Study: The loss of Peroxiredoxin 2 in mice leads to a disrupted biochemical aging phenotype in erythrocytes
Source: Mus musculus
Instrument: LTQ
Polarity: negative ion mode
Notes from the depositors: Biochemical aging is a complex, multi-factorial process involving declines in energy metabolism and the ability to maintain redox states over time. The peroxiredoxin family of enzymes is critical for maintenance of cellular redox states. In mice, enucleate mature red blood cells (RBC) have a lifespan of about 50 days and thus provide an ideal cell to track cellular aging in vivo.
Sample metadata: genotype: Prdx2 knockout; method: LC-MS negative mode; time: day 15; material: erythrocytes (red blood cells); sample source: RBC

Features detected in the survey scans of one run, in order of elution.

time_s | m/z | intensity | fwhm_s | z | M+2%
259 | 636.2 | 1.0e3 | 3 | - | -
259 | 338.7 | 9.6e2 | 6 | - | -
259 | 303.8 | 9.3e2 | 6 | - | -
259 | 451.6 | 9.2e2 | 5 | - | -
259 | 144.4 | 5.1e3 | 2 | - | -
259 | 328.3 | 1.7e3 | 4 | - | -
259 | 396.7 | 1.3e3 | 4 | - | -
259 | 338.5 | 1.3e3 | 11 | - | -
259 | 492.4 | 1.1e3 | 3 | - | -
259 | 543.4 | 1.0e3 | 2 | - | -
259 | 296.4 | 9.1e2 | 6 | - | -
260 | 316.5 | 2.9e3 | 13 | - | -
260 | 242.2 | 1.9e3 | 4 | - | -
260 | 276.2 | 1.3e3 | 4 | - | -
260 | 373.1 | 1.3e3 | 11 | - | -
260 | 236.3 | 1.1e3 | 7 | - | -
260 | 596.8 | 1.0e3 | 4 | - | -
260 | 488.9 | 1.0e3 | 12 | - | -
260 | 336.4 | 1.0e3 | 4 | - | -
260 | 416.3 | 3.5e3 | 3 | - | -
260 | 506.9 | 1.9e3 | 3 | - | -
260 | 477.4 | 1.3e3 | 9 | - | -
260 | 409.5 | 1.2e3 | 8 | - | -
260 | 438.8 | 1.1e3 | 15 | - | -
260 | 443.9 | 1.1e3 | 4 | - | -
261 | 400.6 | 2.5e3 | 10 | - | -
261 | 192.2 | 1.4e3 | 5 | - | -
261 | 266.3 | 1.1e3 | 11 | - | -
261 | 351.1 | 1.0e3 | 4 | - | -
261 | 497.4 | 9.3e2 | 4 | - | -
261 | 261.2 | 3.2e3 | 4 | 1 | -
261 | 440.0 | 2.3e3 | 4 | - | -
261 | 376.7 | 1.3e3 | 3 | - | -
261 | 238.2 | 1.2e3 | 12 | - | -
261 | 363.0 | 1.2e3 | 15 | - | -
261 | 365.2 | 1.2e3 | 16 | - | -
261 | 302.5 | 1.1e3 | 2 | - | -
261 | 610.1 | 1.1e3 | 3 | - | -
261 | 337.6 | 1.0e3 | 2 | - | -
262 | 270.3 | 3.3e3 | 4 | - | -
262 | 618.1 | 2.0e3 | 1 | 1 | -
262 | 417.1 | 1.5e3 | 5 | - | -
262 | 325.4 | 1.5e3 | 8 | - | -
262 | 265.2 | 1.4e3 | 9 | - | -
262 | 443.1 | 1.4e3 | 3 | - | -
262 | 495.9 | 1.2e3 | 3 | - | -
262 | 288.8 | 1.2e3 | 3 | - | -
262 | 532.1 | 1.2e3 | 7 | - | -
262 | 573.5 | 9.2e2 | 2 | - | -
262 | 271.0 | 1.0e4 | 2 | 1 | -
262 | 286.7 | 2.5e3 | 9 | - | -
262 | 244.1 | 1.5e3 | 14 | - | -
262 | 590.1 | 1.3e3 | 6 | - | -
262 | 502.9 | 1.1e3 | 2 | - | -
262 | 258.8 | 2.9e3 | 3 | - | -
262 | 248.1 | 2.0e3 | 2 | - | -
262 | 396.1 | 1.9e3 | 7 | - | -
262 | 258.2 | 1.8e3 | 2 | - | -
262 | 217.1 | 1.7e3 | 16 | - | -
262 | 442.5 | 1.5e3 | 5 | - | -
262 | 274.2 | 1.5e3 | 3 | - | -
262 | 564.2 | 1.3e3 | 8 | - | -
262 | 623.5 | 1.3e3 | 8 | 1 | -
262 | 492.9 | 1.0e3 | 2 | - | -
262 | 567.6 | 9.3e2 | 4 | - | -
263 | 534.3 | 2.1e3 | 2 | - | -
263 | 332.6 | 2.1e3 | 2 | - | -
263 | 615.8 | 1.1e3 | 3 | - | -
263 | 412.3 | 1.1e3 | 6 | - | -
263 | 379.5 | 1.1e3 | 4 | - | -
263 | 375.8 | 1.0e3 | 5 | - | -
263 | 576.4 | 9.7e2 | 4 | - | -
263 | 399.3 | 2.0e3 | 4 | - | -
263 | 370.3 | 2.0e3 | 8 | - | -
263 | 506.4 | 1.3e3 | 3 | - | -
263 | 345.7 | 1.2e3 | 7 | - | -
263 | 371.3 | 1.1e3 | 3 | - | -
263 | 437.7 | 1.0e3 | 6 | - | -
263 | 610.2 | 9.8e2 | 2 | - | -
263 | 499.9 | 9.4e2 | 4 | - | -
263 | 479.8 | 9.4e2 | 5 | - | -
264 | 228.4 | 9.4e3 | 3 | - | -
264 | 316.8 | 4.8e3 | 5 | - | -
264 | 313.2 | 3.8e3 | 3 | - | -
264 | 250.3 | 2.8e3 | 5 | - | -
264 | 327.8 | 1.5e3 | 4 | - | -
264 | 280.3 | 1.2e3 | 4 | - | -
264 | 441.5 | 1.1e3 | 9 | - | -
264 | 508.7 | 1.0e3 | 2 | - | -
264 | 428.5 | 1.0e3 | 11 | - | -
264 | 225.1 | 2.8e3 | 8 | - | -
264 | 623.1 | 2.2e3 | 3 | - | -
264 | 345.2 | 1.3e3 | 2 | - | -
264 | 445.6 | 1.1e3 | 9 | - | -
264 | 467.1 | 1.0e3 | 7 | - | -
264 | 560.4 | 9.9e2 | 6 | - | -
264 | 419.2 | 9.4e2 | 11 | - | -
265 | 286.4 | 1.8e3 | 5 | - | -
265 | 462.0 | 1.8e3 | 5 | - | -
265 | 611.4 | 1.3e3 | 4 | 1 | -
